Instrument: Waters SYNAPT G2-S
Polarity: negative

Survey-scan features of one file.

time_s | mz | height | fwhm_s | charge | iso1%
663 | 283.267 | 2.0e2 | 3 | - | -
664 | 283.263 | 4.7e2 | 3 | 1 | 31
669 | 154.948 | 2.4e2 | 1 | - | -
671 | 172.959 | 2.3e2 | 1 | - | -
674 | 255.233 | 3.0e2 | 4 | - | -
676 | 172.958 | 2.3e2 | 2 | - | -
678 | 283.264 | 4.4e2 | 6 | - | -
678 | 218.007 | 2.0e2 | 2 | - | -
678 | 141.017 | 2.6e2 | 1 | - | -
680 | 59.013 | 2.1e2 | 4 | - | -
680 | 232.924 | 1.8e2 | 3 | - | -
681 | 116.973 | 2.0e2 | 4 | - | -
681 | 82.954 | 2.2e2 | 3 | - | -
682 | 283.265 | 4.0e2 | 2 | - | -
683 | 218.006 | 2.2e2 | 1 | - | -
684 | 172.960 | 2.1e2 | 2 | - | -
685 | 255.232 | 3.0e2 | 7 | - | -
686 | 116.972 | 1.8e2 | 5 | - | -
686 | 154.947 | 2.3e2 | 3 | - | -
689 | 141.016 | 3.8e2 | 2 | - | -
692 | 232.926 | 2.1e2 | 2 | - | -
692 | 223.031 | 2.0e2 | 2 | - | -
693 | 255.233 | 3.3e2 | 3 | - | -
694 | 116.973 | 3.0e2 | 1 | - | -
697 | 255.233 | 2.4e2 | 2 | - | -
698 | 283.265 | 5.1e2 | 1 | - | -
699 | 232.925 | 2.5e2 | 2 | - | -
699 | 255.233 | 3.7e2 | 2 | - | -
700 | 255.236 | 2.4e2 | 3 | - | -
704 | 172.958 | 2.8e2 | 1 | - | -
704 | 82.954 | 2.4e2 | 2 | - | -
707 | 232.925 | 2.1e2 | 2 | - | -
707 | 141.017 | 3.6e2 | 11 | - | -
709 | 218.006 | 2.0e2 | 1 | - | -
712 | 172.958 | 2.8e2 | 1 | - | -
713 | 218.007 | 2.0e2 | 7 | - | -
717 | 232.924 | 2.1e2 | 1 | - | -
718 | 283.264 | 4.2e2 | 2 | - | -
719 | 116.972 | 2.9e2 | 1 | - | -
719 | 255.232 | 1.9e2 | 3 | - | -
